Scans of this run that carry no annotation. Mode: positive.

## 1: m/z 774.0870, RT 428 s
184.0731 1.00 / 185.0744 0.20 / 186.0757 0.15 / 632.5538 0.22 / 633.5619 0.13 / 725.5001 0.12 / 726.5148 0.18 / 731.5006 0.12 / 762.5935 0.39 / 763.6031 0.52

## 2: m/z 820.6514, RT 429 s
184.0727 1.00 / 761.5348 0.03 / 762.5958 0.89 / 818.0018 0.04

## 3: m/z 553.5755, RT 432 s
252.2673 0.05 / 253.2706 0.05 / 264.2689 0.46 / 265.2718 0.48 / 282.2796 0.06 / 283.2807 0.07 / 505.5143 0.04 / 517.5165 0.14 / 535.5273 1.00

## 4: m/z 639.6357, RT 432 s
88.1137 0.40 / 264.2670 0.06 / 283.2578 0.02 / 510.2747 0.06 / 534.5258 0.20 / 552.5248 0.04 / 552.5402 0.07 / 557.5685 0.02 / 622.4096 0.05 / 639.6400 1.00

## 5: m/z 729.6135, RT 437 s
294.3153 0.05 / 307.2978 0.06 / 337.2736 0.98 / 338.2771 1.00 / 392.2920 0.60 / 393.2956 0.59 / 460.2801 0.07 / 461.2827 0.09 / 588.5418 0.56 / 711.5476 0.10

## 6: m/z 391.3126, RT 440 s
57.0724 0.02 / 71.0872 0.03 / 113.1326 0.02 / 149.0234 1.00 / 167.0338 0.12 / 279.1593 0.07

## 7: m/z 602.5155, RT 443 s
88.1124 0.54 / 529.4539 0.08 / 585.4435 0.02 / 602.5094 1.00

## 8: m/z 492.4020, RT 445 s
102.1287 1.00 / 149.0219 0.05 / 251.0438 0.06 / 307.1242 0.02 / 363.1715 0.07 / 391.2838 0.04 / 419.2343 0.10 / 475.2959 0.11 / 492.4067 0.49

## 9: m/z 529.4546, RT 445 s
217.1584 0.04 / 219.1743 0.12 / 235.1703 0.16 / 259.1695 0.03 / 417.3400 0.07 / 473.3993 0.04 / 487.4391 0.10 / 487.4758 0.03 / 527.7900 0.03 / 529.4586 1.00

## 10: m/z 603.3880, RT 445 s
88.0772 0.17 / 88.1127 1.00 / 89.1187 0.08

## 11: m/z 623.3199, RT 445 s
264.2712 0.20 / 326.2766 0.23 / 337.2715 0.19 / 338.2753 0.35 / 494.1887 0.20 / 550.2599 0.40 / 567.2601 0.37 / 606.3151 1.00 / 606.5181 0.14 / 623.3245 0.96

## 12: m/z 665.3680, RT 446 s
215.1401 0.07 / 264.2673 0.12 / 511.2038 0.10 / 548.5389 0.34 / 549.2477 0.06 / 566.5480 0.14 / 567.2553 1.00 / 605.3201 0.18 / 623.3237 0.56 / 665.3743 0.58

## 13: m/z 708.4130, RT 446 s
88.1126 0.12 / 282.2773 0.02 / 343.3322 0.02 / 609.6098 0.03 / 651.1727 0.02 / 651.1972 0.07 / 667.2288 0.67 / 708.4141 1.00

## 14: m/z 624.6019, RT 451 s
59.0643 0.29 / 325.2415 0.19 / 327.2521 0.25 / 381.3041 0.06 / 435.3464 0.09 / 519.4584 0.12 / 537.3457 0.12 / 589.5057 0.41 / 607.5289 0.08 / 624.5950 1.00

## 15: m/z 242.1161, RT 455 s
73.0494 0.80 / 110.0211 0.02 / 115.0949 0.10 / 169.0901 0.02 / 181.9796 0.04 / 242.1175 1.00

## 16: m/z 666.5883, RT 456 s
311.2946 1.00 / 313.2769 0.03 / 551.4962 0.09 / 575.4888 0.05 / 615.4949 0.05 / 631.5401 0.04

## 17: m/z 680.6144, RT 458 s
383.1418 0.02 / 439.2012 0.06 / 495.2646 0.23 / 551.3264 0.28 / 607.3883 0.39 / 663.4504 1.00

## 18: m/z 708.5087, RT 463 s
88.1116 0.05 / 495.2562 0.12 / 495.2767 0.03 / 551.3336 0.16 / 607.3789 0.17 / 607.4061 0.09 / 663.4478 0.47 / 667.2292 0.04 / 667.2547 0.02 / 708.5049 1.00

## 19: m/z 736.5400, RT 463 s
74.0989 0.03 / 431.2785 0.03 / 439.2182 0.04 / 465.3548 0.03 / 495.2637 0.13 / 547.4725 0.02 / 551.3240 0.14 / 607.3926 0.27 / 663.4551 0.72 / 736.5426 1.00

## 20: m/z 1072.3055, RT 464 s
221.0811 0.01 / 281.0514 0.04 / 341.0132 0.01 / 355.0716 0.13 / 371.1025 0.12 / 429.0849 0.07 / 445.1175 0.09 / 503.1035 0.03 / 1037.2566 0.09 / 1072.3018 1.00

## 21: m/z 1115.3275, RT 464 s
59.0619 0.02 / 776.5712 0.01 / 993.3979 0.01 / 1084.2095 0.03 / 1111.7367 0.01 / 1115.3190 1.00

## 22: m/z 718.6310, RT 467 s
100.1134 0.31 / 320.1985 0.06 / 327.2892 0.09 / 577.5787 0.03 / 603.5262 0.42 / 603.5678 0.05 / 658.4521 0.04 / 658.4781 0.06 / 701.5145 0.04 / 718.6331 1.00

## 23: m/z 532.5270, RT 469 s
55.0216 0.02 / 115.0232 0.04 / 143.0165 0.24 / 151.0953 0.08 / 161.0263 0.02 / 329.2151 0.30 / 347.2129 0.02 / 515.3467 0.04 / 515.4100 1.00 / 532.5295 0.31

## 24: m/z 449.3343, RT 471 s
59.0623 0.56 / 345.0399 0.02 / 366.2043 0.01 / 367.1381 0.02 / 449.3368 1.00

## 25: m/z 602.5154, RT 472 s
88.1131 0.12 / 212.1191 0.03 / 327.2610 0.04 / 328.2501 0.04 / 329.2682 0.04 / 355.2696 0.05 / 384.3204 0.04 / 385.3137 0.04 / 525.2237 0.06 / 602.5232 1.00

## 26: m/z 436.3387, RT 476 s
71.0873 0.05 / 149.0225 0.65 / 167.0368 0.07 / 169.9064 0.03 / 279.1584 0.12 / 353.2016 0.03 / 391.2870 0.52 / 419.1946 0.02 / 419.3201 0.10 / 436.3424 1.00

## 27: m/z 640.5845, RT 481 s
339.2905 0.24 / 340.2919 0.45 / 341.2956 0.23 / 603.5516 0.02 / 605.5423 0.76 / 623.5203 0.02 / 623.5539 0.10 / 640.5856 1.00

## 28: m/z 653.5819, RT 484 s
59.0629 0.23 / 88.1130 0.24 / 355.2842 0.77 / 356.2855 1.00 / 379.2798 0.38 / 408.3264 0.24 / 520.4446 0.26 / 548.4783 0.88 / 635.6622 0.52 / 643.5187 0.31

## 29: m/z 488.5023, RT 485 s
89.0587 0.32 / 107.0718 0.47 / 133.0820 0.30 / 277.2187 0.33 / 289.2724 0.39 / 359.1868 0.19 / 359.2137 0.19 / 415.2723 0.27 / 471.3320 0.85 / 488.5095 1.00

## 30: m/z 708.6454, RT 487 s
88.0727 0.03 / 88.1135 0.51 / 268.2607 0.02 / 545.4679 0.02 / 551.3314 0.04 / 603.5827 0.03 / 663.4368 0.06 / 667.5220 0.04 / 691.4653 0.10 / 708.6551 1.00

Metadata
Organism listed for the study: Homo sapiens
Dataset: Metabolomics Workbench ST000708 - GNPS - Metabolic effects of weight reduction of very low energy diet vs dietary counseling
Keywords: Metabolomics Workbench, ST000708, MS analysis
